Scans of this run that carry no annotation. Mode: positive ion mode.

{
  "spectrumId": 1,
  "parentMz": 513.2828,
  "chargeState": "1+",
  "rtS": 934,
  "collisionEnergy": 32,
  "peaks": [[57.0275, 3], [57.0347, 1], [104.1072, 1], [184.0739, 1], [240.1002, 1], [345.2109, 1], [513.2827, 100]]
}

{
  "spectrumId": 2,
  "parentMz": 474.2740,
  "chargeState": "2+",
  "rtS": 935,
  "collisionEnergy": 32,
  "peaks": [[67.0543, 26], [69.0698, 19], [79.0542, 16], [81.0698, 43], [84.9594, 27], [85.0282, 19], [91.0542, 25], [93.0699, 27], [95.0854, 46], [98.9753, 40], [105.0701, 18], [107.0849, 25], [109.1008, 23], [119.0859, 29], [121.1014, 33], [131.0861, 24], [133.1005, 20], [135.1158, 17], [147.1168, 19], [158.9968, 26], [241.1279, 24], [244.1227, 27], [253.1270, 100], [253.6282, 18], [310.2246, 18], [319.1939, 23], [333.2097, 22], [343.1977, 53], [361.2050, 77], [379.2217, 32], [385.2054, 83], [420.2564, 22], [438.2706, 36], [444.2614, 29], [456.2806, 66], [465.2719, 33]]
}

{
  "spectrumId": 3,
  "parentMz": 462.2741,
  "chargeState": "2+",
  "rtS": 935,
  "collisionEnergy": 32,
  "peaks": [[67.0542, 19], [69.0702, 15], [81.0335, 11], [81.0701, 22], [84.9595, 10], [95.0867, 30], [98.9760, 19], [100.9323, 8], [107.0863, 10], [109.1015, 21], [121.1003, 13], [123.1169, 10], [135.1168, 11], [137.1343, 9], [158.9970, 27], [168.3820, 9], [232.1232, 12], [241.1276, 50], [241.6285, 20], [263.2375, 19], [305.2486, 9], [319.1957, 29], [333.2115, 33], [337.2053, 10], [351.2231, 11], [359.1672, 26], [360.1711, 100], [361.2061, 93], [379.2151, 22], [386.1880, 70], [393.2371, 12], [402.1788, 44], [421.2328, 12], [422.2306, 9], [453.2617, 28], [453.7770, 14]]
}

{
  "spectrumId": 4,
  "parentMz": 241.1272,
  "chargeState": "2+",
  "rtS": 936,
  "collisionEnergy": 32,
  "peaks": [[55.0547, 10], [56.9650, 17], [67.0543, 23], [69.0699, 19], [81.0700, 38], [83.0855, 16], [84.9597, 9], [93.0697, 12], [95.0859, 35], [97.1011, 12], [98.9754, 100], [99.0805, 39], [105.0342, 36], [109.1006, 22], [110.9755, 16], [116.9864, 21], [121.1012, 11], [123.1173, 16], [128.9863, 12], [135.1170, 9], [143.0019, 16], [158.9967, 66], [170.9970, 31], [177.0064, 16], [182.9973, 11], [189.0085, 12], [201.0060, 19], [208.9875, 33], [209.1171, 9], [211.1178, 13], [212.9759, 12], [219.0180, 12], [226.9976, 10], [232.1224, 18], [263.2354, 11], [319.1936, 23]]
}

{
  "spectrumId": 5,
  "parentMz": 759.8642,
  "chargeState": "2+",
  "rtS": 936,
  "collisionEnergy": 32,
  "peaks": [[273.7949, 3], [276.9480, 3], [291.8047, 6], [303.8062, 4], [307.8004, 5], [308.8069, 3], [331.7946, 3], [377.8806, 3], [380.7403, 4], [397.9081, 5], [405.8746, 11], [423.8851, 5], [435.9199, 10], [436.9151, 3], [437.9207, 5], [439.9162, 26], [440.9182, 5], [453.9285, 10], [454.9362, 3], [512.8536, 3], [536.8514, 4], [538.8671, 5], [556.8799, 4], [584.9028, 6], [594.8945, 3], [596.8945, 16], [597.8991, 9], [598.8906, 100], [599.8915, 28], [600.8922, 7], [612.8978, 5], [756.8790, 3], [757.8681, 17], [759.8650, 3], [920.8312, 10], [921.8314, 5]]
}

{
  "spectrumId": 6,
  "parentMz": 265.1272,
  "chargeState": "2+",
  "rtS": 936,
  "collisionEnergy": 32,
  "peaks": [[67.0545, 15], [69.0702, 12], [72.9372, 16], [81.0698, 16], [93.0698, 13], [95.0857, 22], [96.9373, 8], [98.9756, 54], [106.9587, 8], [107.0857, 10], [109.1006, 15], [116.9856, 16], [121.1014, 13], [131.0868, 8], [135.1173, 16], [146.9750, 23], [158.9966, 19], [206.8685, 18], [208.8836, 20], [220.4444, 22], [220.9413, 9], [220.9946, 15], [224.8792, 20], [227.4519, 100], [227.9518, 47], [228.4525, 19], [229.4496, 15], [232.9954, 9], [234.4597, 46], [234.9624, 12], [236.4575, 38], [236.9564, 18], [243.4645, 13], [247.2426, 15], [289.9186, 18], [367.1895, 10]]
}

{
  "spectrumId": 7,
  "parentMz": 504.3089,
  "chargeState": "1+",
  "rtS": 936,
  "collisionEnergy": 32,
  "peaks": [[55.0546, 2], [57.0241, 2], [57.0340, 2], [67.0544, 8], [69.0702, 3], [79.0541, 4], [80.9476, 2], [81.0700, 9], [83.0853, 2], [91.0538, 2], [93.0697, 7], [95.0854, 10], [104.1063, 2], [105.0702, 3], [107.0854, 5], [109.1015, 5], [119.0856, 3], [121.1002, 3], [131.0852, 2], [135.1170, 2], [139.1104, 2], [145.1012, 2], [283.1875, 6], [284.1898, 5], [332.2924, 2], [363.2896, 100], [363.3663, 2], [363.3933, 4]]
}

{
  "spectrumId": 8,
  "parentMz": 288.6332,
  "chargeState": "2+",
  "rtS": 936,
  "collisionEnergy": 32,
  "peaks": [[57.0701, 20], [70.0654, 12], [71.0854, 16], [72.0664, 6], [72.0762, 5], [85.1008, 9], [88.0757, 43], [102.0912, 6], [104.1066, 6], [106.0865, 100], [184.0732, 8], [240.1017, 6], [270.2802, 19]]
}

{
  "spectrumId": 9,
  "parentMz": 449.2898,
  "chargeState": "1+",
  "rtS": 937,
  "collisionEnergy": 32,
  "peaks": [[67.0546, 12], [69.0337, 10], [79.0546, 10], [81.0697, 17], [91.0542, 17], [93.0701, 14], [95.0858, 16], [97.0282, 20], [105.0703, 19], [107.0854, 12], [117.0697, 10], [119.0852, 18], [121.1010, 15], [127.0384, 10], [131.0857, 21], [133.1015, 16], [143.0857, 11], [145.1021, 14], [147.1173, 9], [153.0665, 11], [157.1006, 9], [161.1324, 8], [171.1171, 12], [175.1486, 8], [185.1336, 10], [189.1639, 9], [199.1486, 9], [201.1646, 11], [203.1790, 15], [269.2270, 18], [285.2230, 18], [287.2371, 27], [395.2617, 9], [413.2609, 12], [431.2809, 27], [449.2948, 100]]
}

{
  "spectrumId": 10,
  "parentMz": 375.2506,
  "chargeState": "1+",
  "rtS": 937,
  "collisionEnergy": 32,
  "peaks": [[375.0241, 1], [375.2509, 100]]
}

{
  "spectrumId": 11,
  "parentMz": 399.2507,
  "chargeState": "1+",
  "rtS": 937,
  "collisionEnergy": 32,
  "peaks": [[399.2502, 100]]
}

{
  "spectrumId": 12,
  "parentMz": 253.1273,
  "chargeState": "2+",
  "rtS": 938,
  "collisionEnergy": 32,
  "peaks": [[56.9652, 9], [67.0544, 18], [69.0700, 11], [79.0544, 11], [81.0700, 19], [91.0545, 21], [93.0703, 18], [95.0854, 22], [98.9746, 100], [105.0701, 24], [107.0861, 11], [109.1020, 11], [110.9753, 37], [116.9860, 23], [119.0854, 22], [121.1013, 11], [128.9859, 23], [133.1016, 16], [141.0537, 13], [143.0021, 10], [147.1173, 10], [158.9966, 41], [163.0954, 31], [170.9961, 22], [172.1008, 27], [175.0069, 9], [177.0077, 10], [189.0083, 9], [193.1066, 23], [197.1170, 43], [201.0084, 10], [208.1120, 27], [223.1165, 72], [223.6203, 12], [244.1218, 29], [343.1934, 36]]
}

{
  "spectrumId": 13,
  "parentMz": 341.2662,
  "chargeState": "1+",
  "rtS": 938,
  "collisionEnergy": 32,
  "peaks": [[56.9650, 1], [57.0701, 1], [67.0548, 1], [71.0855, 1], [81.0700, 1], [95.0851, 1], [105.0700, 1], [109.1019, 1], [119.0854, 1], [121.1018, 1], [131.0857, 1], [143.0858, 1], [171.1165, 1], [173.1324, 1], [192.9970, 1], [199.1502, 1], [222.8832, 1], [239.1835, 1], [312.9358, 1], [313.2529, 1], [323.2375, 2], [327.1734, 1], [341.2648, 100]]
}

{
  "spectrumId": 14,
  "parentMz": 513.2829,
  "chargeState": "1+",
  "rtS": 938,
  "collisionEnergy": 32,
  "peaks": [[57.0272, 3], [57.0346, 2], [104.1065, 1], [184.0720, 2], [290.1803, 1], [367.1898, 1], [409.2012, 1], [513.2792, 100]]
}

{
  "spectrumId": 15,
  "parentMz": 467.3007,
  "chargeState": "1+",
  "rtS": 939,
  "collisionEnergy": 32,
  "peaks": [[51.9181, 10], [69.0335, 10], [81.0700, 17], [85.0288, 12], [91.0539, 11], [93.0701, 13], [95.0856, 19], [104.1072, 11], [105.0697, 17], [107.0855, 12], [109.0287, 11], [119.0857, 27], [121.1017, 17], [131.0853, 15], [133.1011, 27], [145.1022, 13], [147.1172, 17], [157.1013, 10], [161.1321, 13], [171.1170, 17], [175.1491, 15], [185.1336, 21], [187.1491, 9], [189.1295, 9], [189.1652, 20], [199.1484, 13], [201.1662, 10], [203.1802, 48], [245.2267, 14], [269.2261, 53], [285.2210, 20], [287.2366, 100], [305.2493, 11], [413.2737, 9], [431.2806, 25], [449.2917, 47]]
}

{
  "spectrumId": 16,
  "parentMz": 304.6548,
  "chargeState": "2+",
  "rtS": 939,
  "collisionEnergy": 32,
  "peaks": [[56.9649, 5], [67.0541, 7], [67.9351, 5], [81.0698, 8], [86.0962, 13], [91.0543, 6], [93.0699, 7], [95.0855, 7], [104.1070, 27], [107.0851, 7], [112.9913, 14], [120.5186, 9], [121.1007, 8], [129.5248, 12], [135.1168, 7], [148.5324, 50], [157.5380, 28], [180.9573, 5], [184.0735, 37], [201.8664, 5], [202.8741, 23], [218.8679, 19], [220.8847, 15], [232.6149, 5], [240.0994, 22], [266.1122, 6], [267.6396, 7], [272.9530, 5], [290.9653, 12], [295.6501, 19], [296.1489, 5], [304.6552, 100], [308.9742, 7], [369.2090, 36], [370.2142, 5], [505.2029, 10]]
}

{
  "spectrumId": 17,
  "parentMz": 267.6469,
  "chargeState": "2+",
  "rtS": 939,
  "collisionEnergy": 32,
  "peaks": [[56.9651, 6], [57.0702, 6], [71.0856, 5], [86.0964, 6], [95.0859, 3], [104.1071, 21], [111.5141, 5], [112.9911, 20], [120.5191, 15], [125.0002, 3], [129.5246, 31], [131.0010, 5], [138.5299, 4], [148.5323, 100], [149.0345, 7], [149.5411, 4], [157.5376, 74], [158.0389, 5], [162.9468, 4], [164.5453, 13], [166.5422, 3], [180.9563, 3], [184.0736, 32], [192.9575, 5], [210.9680, 6], [226.0148, 2], [236.9853, 3], [240.0995, 9], [258.6417, 21], [259.1428, 6], [267.6468, 56], [276.6548, 4], [295.1943, 5], [296.0582, 6], [313.2052, 10], [449.2022, 3]]
}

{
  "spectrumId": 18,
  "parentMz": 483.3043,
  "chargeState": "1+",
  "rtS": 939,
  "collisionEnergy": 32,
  "peaks": [[57.0698, 1], [95.0853, 1], [104.1075, 2], [146.9827, 2], [184.0735, 2], [203.1764, 1], [287.2401, 2], [451.2902, 1], [483.3048, 100]]
}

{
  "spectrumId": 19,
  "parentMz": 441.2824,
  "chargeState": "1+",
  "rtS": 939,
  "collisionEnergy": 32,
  "peaks": [[339.1740, 1], [441.2826, 100]]
}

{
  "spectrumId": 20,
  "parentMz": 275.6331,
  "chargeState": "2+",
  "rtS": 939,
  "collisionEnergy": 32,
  "peaks": [[57.0702, 36], [67.0548, 7], [69.0702, 7], [71.0857, 28], [81.0701, 16], [83.0857, 12], [85.1013, 20], [86.0960, 13], [95.0856, 24], [104.1071, 34], [109.1013, 14], [123.1178, 6], [140.5432, 17], [149.5489, 43], [150.0506, 7], [156.0201, 18], [156.5186, 20], [156.5567, 8], [184.0739, 19], [193.5363, 9], [196.9295, 13], [214.9409, 9], [237.9928, 14], [240.0986, 15], [251.9610, 6], [252.9559, 21], [255.0081, 12], [256.0034, 100], [257.0070, 7], [266.6297, 10], [275.6322, 26], [280.0768, 8], [311.0338, 9], [312.0299, 47], [330.0400, 36], [344.0204, 7]]
}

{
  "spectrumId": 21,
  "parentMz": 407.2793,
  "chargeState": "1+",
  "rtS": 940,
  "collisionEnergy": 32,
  "peaks": [[69.0337, 23], [81.0698, 35], [95.0855, 46], [107.0852, 30], [109.1002, 24], [135.1169, 28], [161.1310, 25], [371.2605, 32], [389.2654, 67], [407.2846, 100]]
}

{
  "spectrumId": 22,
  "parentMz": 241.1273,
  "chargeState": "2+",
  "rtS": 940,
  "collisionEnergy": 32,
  "peaks": [[69.0700, 25], [70.2994, 27], [86.0966, 55], [87.1003, 66], [123.1171, 30], [125.0003, 100], [181.0269, 34], [182.0290, 83], [184.0735, 59]]
}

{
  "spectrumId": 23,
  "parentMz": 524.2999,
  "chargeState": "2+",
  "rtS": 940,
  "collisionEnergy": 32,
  "peaks": [[86.0965, 27], [102.0915, 4], [104.1071, 96], [105.1109, 6], [125.0000, 8], [163.0156, 4], [184.0736, 100], [185.0763, 9], [186.0787, 3], [198.9311, 3], [223.9986, 7], [236.9464, 2], [239.9939, 3], [240.1007, 5], [254.9576, 6], [256.0318, 4], [258.0049, 4], [282.0052, 23], [296.0228, 3], [313.2733, 6], [314.0304, 6], [478.3301, 38], [479.3325, 15], [493.1886, 3], [494.2315, 7], [495.2375, 6], [496.2150, 9], [496.3595, 32], [497.2256, 4], [497.3674, 6], [514.7960, 3], [524.3007, 11], [550.2580, 7], [551.2580, 7], [552.2609, 35], [553.2628, 8]]
}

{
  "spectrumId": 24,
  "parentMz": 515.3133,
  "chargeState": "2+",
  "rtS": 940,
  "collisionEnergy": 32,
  "peaks": [[86.0965, 11], [104.1071, 100], [105.1108, 3], [124.9999, 1], [136.9319, 1], [162.9471, 5], [163.0160, 2], [180.9574, 3], [184.0735, 3], [192.9565, 1], [203.0474, 1], [236.9857, 1], [240.0993, 3], [290.9345, 1], [313.2741, 5], [316.9513, 1], [431.1912, 1], [449.1955, 2], [475.2184, 1], [476.7725, 1], [478.3370, 11], [479.3243, 2], [485.7764, 9], [486.2808, 3], [515.3132, 43], [534.2893, 3], [555.1802, 2], [614.2545, 1], [926.5226, 4], [927.5098, 1]]
}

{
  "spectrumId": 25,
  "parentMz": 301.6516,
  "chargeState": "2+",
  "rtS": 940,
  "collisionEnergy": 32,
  "peaks": [[52.7293, 19], [256.0000, 19], [269.6455, 20], [287.0183, 100], [288.0226, 23], [314.0302, 22]]
}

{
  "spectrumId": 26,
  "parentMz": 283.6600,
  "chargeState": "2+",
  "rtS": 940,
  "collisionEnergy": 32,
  "peaks": [[56.9651, 4], [57.0702, 4], [71.0854, 3], [85.1006, 2], [86.0966, 5], [104.1072, 14], [111.5135, 3], [112.9911, 12], [120.5193, 10], [129.5246, 17], [131.0014, 3], [138.5290, 2], [148.5324, 74], [149.0339, 6], [149.5406, 2], [157.5378, 53], [158.0396, 3], [162.9466, 2], [164.5461, 7], [184.0737, 21], [186.0303, 2], [192.9574, 3], [210.9686, 4], [236.9836, 2], [240.0993, 7], [258.6423, 19], [259.1432, 4], [267.6471, 100], [268.1486, 25], [276.6520, 7], [283.6598, 3], [295.1928, 3], [296.0581, 4], [313.2056, 7], [449.1977, 3], [478.3257, 2]]
}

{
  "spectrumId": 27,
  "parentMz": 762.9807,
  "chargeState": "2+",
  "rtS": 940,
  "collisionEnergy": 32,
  "peaks": [[105.1107, 31], [124.9994, 8], [136.9324, 4], [162.9466, 12], [163.0156, 5], [180.9570, 10], [184.0735, 44], [192.9577, 4], [198.0885, 7], [240.0989, 11], [260.9249, 4], [290.9346, 4], [313.2744, 16], [316.9501, 10], [334.9618, 4], [449.1974, 11], [475.2141, 4], [478.3351, 41], [479.3351, 9], [485.7756, 18], [486.2820, 7], [496.3386, 10], [510.3578, 7], [515.3140, 97], [515.8135, 43], [516.3152, 7], [534.2852, 7], [555.1801, 8], [614.2455, 5], [658.2867, 4], [762.9766, 100], [926.5217, 35], [927.5165, 11], [1421.8296, 38], [1422.8298, 30], [1423.8186, 7]]
}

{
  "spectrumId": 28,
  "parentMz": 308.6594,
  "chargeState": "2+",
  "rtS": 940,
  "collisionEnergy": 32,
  "peaks": [[57.0702, 25], [67.0545, 5], [69.0700, 5], [71.0857, 22], [81.0699, 11], [83.0856, 10], [85.1013, 14], [86.0960, 5], [95.0857, 24], [97.1012, 7], [104.1072, 11], [109.1014, 12], [123.1169, 6], [157.5182, 6], [184.0737, 8], [185.5321, 12], [239.2372, 15], [240.0998, 35], [254.9570, 6], [256.0251, 49], [258.0039, 14], [259.0016, 4], [272.9919, 9], [276.1365, 6], [276.6345, 18], [277.1342, 8], [285.6383, 12], [296.1263, 7], [312.0159, 13], [313.1662, 6], [314.0298, 100], [315.0305, 12], [330.0267, 8], [331.1790, 6], [332.0404, 23], [333.0415, 4]]
}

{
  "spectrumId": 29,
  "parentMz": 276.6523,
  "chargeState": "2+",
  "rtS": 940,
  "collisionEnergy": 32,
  "peaks": [[57.0702, 66], [68.3468, 20], [71.0858, 35], [81.0702, 25], [85.1016, 23], [89.8382, 21], [95.0857, 52], [102.7954, 21], [104.1077, 52], [109.1016, 27], [149.5473, 34], [150.0498, 50], [150.5494, 24], [156.5195, 24], [184.0739, 44], [235.1688, 37], [237.9934, 27], [240.1016, 51], [256.0167, 100], [257.0075, 26], [258.0040, 41], [302.7846, 39], [312.0196, 35], [314.0313, 72], [330.0340, 31], [354.4347, 21], [545.6716, 24]]
}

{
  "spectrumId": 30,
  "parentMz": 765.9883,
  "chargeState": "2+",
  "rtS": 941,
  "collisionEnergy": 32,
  "peaks": [[124.9999, 3], [146.9819, 15], [163.0157, 2], [184.0736, 12], [215.0359, 1], [243.0500, 3], [282.0214, 1], [308.0374, 3], [313.2737, 11], [314.2753, 1], [320.0385, 3], [415.2235, 1], [419.2583, 2], [459.2484, 83], [460.2526, 9], [478.3293, 26], [479.3347, 4], [496.3394, 8], [502.2568, 2], [510.3533, 2], [518.3218, 100], [519.3253, 14], [540.3087, 1], [558.2702, 3], [569.3506, 1], [569.8467, 7], [570.3521, 2], [643.4020, 2], [661.3681, 6], [1013.6582, 10], [1014.6650, 3], [1015.6281, 2], [1035.6190, 3], [1426.8239, 2], [1427.8096, 5], [1428.7993, 2]]
}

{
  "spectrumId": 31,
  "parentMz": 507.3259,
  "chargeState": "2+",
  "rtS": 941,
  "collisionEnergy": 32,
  "peaks": [[86.0964, 17], [104.1070, 100], [105.1110, 4], [125.0001, 3], [163.0148, 3], [174.5270, 2], [181.0266, 2], [182.9922, 3], [184.0735, 4], [193.5358, 2], [195.0581, 5], [202.5400, 2], [204.0632, 6], [221.0074, 2], [223.0710, 3], [239.0183, 2], [240.0995, 6], [262.9572, 2], [313.2737, 6], [342.1865, 7], [342.6902, 2], [351.1911, 5], [351.6972, 2], [419.2577, 2], [421.2230, 2], [462.2884, 5], [468.7843, 2], [477.7876, 4], [478.3293, 22], [479.3357, 4], [480.2950, 8], [498.3174, 8], [498.8211, 4], [507.3276, 44], [518.3078, 4], [598.2834, 2]]
}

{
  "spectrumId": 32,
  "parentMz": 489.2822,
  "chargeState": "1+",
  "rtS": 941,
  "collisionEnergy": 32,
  "peaks": [[65.9454, 1], [86.0962, 5], [100.9426, 1], [104.1079, 10], [161.0659, 2], [184.0735, 11], [239.2425, 2], [240.0977, 3], [313.2526, 2], [319.1929, 3], [335.1654, 2], [361.1981, 2], [379.2176, 3], [478.3261, 4], [489.2800, 100]]
}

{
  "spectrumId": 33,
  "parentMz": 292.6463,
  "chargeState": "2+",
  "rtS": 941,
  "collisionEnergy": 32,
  "peaks": [[57.0702, 45], [67.0542, 13], [71.0857, 37], [81.0700, 23], [83.0859, 19], [85.1013, 26], [86.0958, 19], [95.0854, 40], [104.1071, 41], [109.1016, 22], [141.0441, 12], [148.5318, 14], [149.5500, 19], [150.0498, 22], [150.5486, 15], [184.0744, 26], [186.0325, 19], [237.9929, 17], [239.2374, 12], [240.0996, 56], [256.0218, 60], [257.0057, 17], [258.0055, 15], [259.0008, 19], [267.1299, 20], [269.1631, 12], [269.6633, 11], [276.1342, 26], [277.1331, 11], [312.0245, 36], [313.0299, 14], [314.0301, 100], [315.0277, 36], [330.0362, 19], [332.0391, 17], [333.0398, 11]]
}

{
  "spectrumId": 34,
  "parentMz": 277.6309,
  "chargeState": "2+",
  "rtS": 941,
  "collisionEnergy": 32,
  "peaks": [[57.0702, 55], [67.0547, 19], [69.0699, 13], [71.0858, 42], [72.9372, 24], [81.0701, 46], [83.0858, 15], [85.1007, 15], [93.0705, 29], [95.0854, 71], [97.1013, 18], [104.1071, 28], [107.0866, 23], [109.1010, 41], [121.1014, 43], [123.1168, 28], [135.1171, 33], [147.1189, 19], [149.1343, 25], [153.3244, 14], [163.1473, 29], [179.1102, 26], [186.0314, 16], [190.8723, 19], [199.7142, 16], [206.8680, 25], [208.8841, 33], [216.0206, 14], [235.1713, 100], [240.1003, 41], [258.0178, 41], [259.0037, 24], [261.2213, 18], [314.0265, 29], [315.0273, 29], [316.0247, 52]]
}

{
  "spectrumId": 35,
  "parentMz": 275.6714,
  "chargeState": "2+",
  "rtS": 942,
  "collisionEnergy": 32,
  "peaks": [[57.0704, 41], [65.3732, 9], [67.0539, 12], [71.0859, 45], [81.0700, 22], [83.0742, 8], [83.0859, 14], [85.1014, 19], [86.0962, 19], [89.0603, 19], [95.0864, 32], [104.1073, 32], [109.1020, 17], [140.5442, 26], [149.5497, 41], [156.0220, 20], [156.5200, 19], [165.0248, 13], [184.0748, 26], [196.9298, 17], [237.9945, 43], [240.1002, 15], [252.9565, 23], [256.0042, 100], [266.6279, 18], [311.0327, 11], [312.0323, 57], [330.0403, 36], [420.2903, 11], [445.9069, 11], [482.5192, 10]]
}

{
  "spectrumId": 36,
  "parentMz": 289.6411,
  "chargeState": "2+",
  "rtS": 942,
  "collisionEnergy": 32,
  "peaks": [[57.0703, 8], [67.0545, 5], [69.0703, 6], [71.0857, 7], [81.0699, 5], [83.0855, 5], [86.0964, 20], [88.0754, 8], [95.0854, 6], [104.1071, 13], [106.0864, 19], [107.0887, 7], [121.1014, 5], [125.0006, 18], [131.0016, 4], [143.0003, 4], [157.0179, 4], [170.9963, 5], [174.9893, 6], [181.0233, 13], [184.0738, 20], [185.0123, 10], [189.0065, 14], [199.0267, 5], [203.0208, 7], [240.0998, 100], [241.1057, 12], [256.0180, 9], [258.0067, 4], [280.1385, 7], [312.0251, 4], [314.0285, 11], [337.1728, 6], [338.1851, 5], [339.1839, 5], [340.1798, 5]]
}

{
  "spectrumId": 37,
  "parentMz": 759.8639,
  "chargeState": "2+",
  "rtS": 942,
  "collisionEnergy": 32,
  "peaks": [[184.0744, 4], [273.7967, 3], [291.8061, 5], [303.8046, 5], [307.8025, 4], [308.8030, 3], [331.7980, 4], [377.8843, 3], [380.7387, 4], [397.9064, 4], [405.8732, 10], [406.8707, 3], [423.8895, 5], [435.9208, 10], [437.9216, 5], [439.9155, 25], [440.9188, 5], [453.9292, 11], [454.9338, 3], [512.8524, 3], [536.8625, 3], [538.8710, 6], [556.8819, 4], [584.9042, 6], [594.8968, 3], [596.8976, 18], [597.9060, 8], [598.8916, 100], [599.8928, 31], [600.8945, 6], [612.9002, 4], [757.8679, 19], [918.8357, 4], [919.8397, 3], [920.8399, 12], [921.8494, 5]]
}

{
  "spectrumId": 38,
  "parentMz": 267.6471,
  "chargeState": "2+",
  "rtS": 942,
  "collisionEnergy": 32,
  "peaks": [[56.9651, 4], [57.0704, 6], [71.0862, 4], [86.0969, 6], [95.0866, 5], [104.1073, 16], [109.1016, 4], [111.5143, 6], [112.9911, 14], [120.5184, 16], [125.0010, 4], [129.5245, 19], [134.1186, 4], [148.5324, 100], [149.0346, 7], [157.5378, 63], [162.9473, 4], [164.5457, 4], [184.0728, 25], [192.9596, 5], [210.9695, 3], [220.9558, 4], [230.6332, 4], [240.0977, 5], [258.6412, 19], [259.1440, 4], [267.6475, 41], [276.6528, 6], [291.3019, 3], [295.1938, 6], [296.0585, 6], [302.7851, 3], [313.2008, 6], [346.8070, 3], [503.2610, 3], [532.7332, 3]]
}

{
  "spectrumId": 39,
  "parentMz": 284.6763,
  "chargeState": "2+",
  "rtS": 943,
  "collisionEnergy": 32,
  "peaks": [[67.0548, 4], [79.0543, 4], [81.0704, 5], [86.0965, 9], [93.0704, 8], [95.0856, 8], [104.1072, 41], [107.0857, 4], [112.9910, 5], [120.5203, 4], [121.5364, 6], [129.5251, 6], [140.5436, 36], [141.0446, 5], [148.5324, 22], [149.0341, 10], [149.5492, 100], [150.0498, 15], [156.5573, 16], [157.0575, 4], [157.5369, 14], [158.0390, 10], [158.5551, 4], [184.0738, 13], [239.0178, 3], [240.0985, 15], [247.6476, 8], [259.1454, 9], [268.1489, 47], [268.6508, 10], [275.6628, 4], [277.1537, 4], [280.0802, 22], [281.0813, 4], [329.2339, 16], [330.2369, 4]]
}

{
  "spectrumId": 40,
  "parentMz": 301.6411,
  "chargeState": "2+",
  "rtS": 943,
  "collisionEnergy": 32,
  "peaks": [[67.0542, 5], [86.0967, 25], [93.0696, 6], [104.1072, 48], [125.0010, 16], [131.0006, 5], [139.0053, 6], [140.9846, 6], [143.0020, 5], [151.0057, 6], [153.0215, 7], [157.0162, 5], [165.0212, 11], [167.0370, 5], [169.0140, 5], [179.0374, 5], [181.0252, 9], [184.0736, 100], [185.0765, 6], [196.5428, 6], [205.5462, 5], [211.0260, 6], [240.0997, 47], [241.1034, 6], [252.5845, 6], [253.5929, 4], [256.0087, 7], [256.0935, 6], [258.1092, 5], [264.1252, 6], [292.1364, 9], [301.6432, 8], [312.0281, 5], [314.0309, 6], [361.1796, 4], [362.1854, 8]]
}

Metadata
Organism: Homo sapiens
Acquired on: Thermo Q Exactive HF-X Orbitrap
Study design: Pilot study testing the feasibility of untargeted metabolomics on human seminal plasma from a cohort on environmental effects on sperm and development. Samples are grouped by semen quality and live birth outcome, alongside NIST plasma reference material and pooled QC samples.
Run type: standard
Material: NIST SRM 1950 blood plasma
This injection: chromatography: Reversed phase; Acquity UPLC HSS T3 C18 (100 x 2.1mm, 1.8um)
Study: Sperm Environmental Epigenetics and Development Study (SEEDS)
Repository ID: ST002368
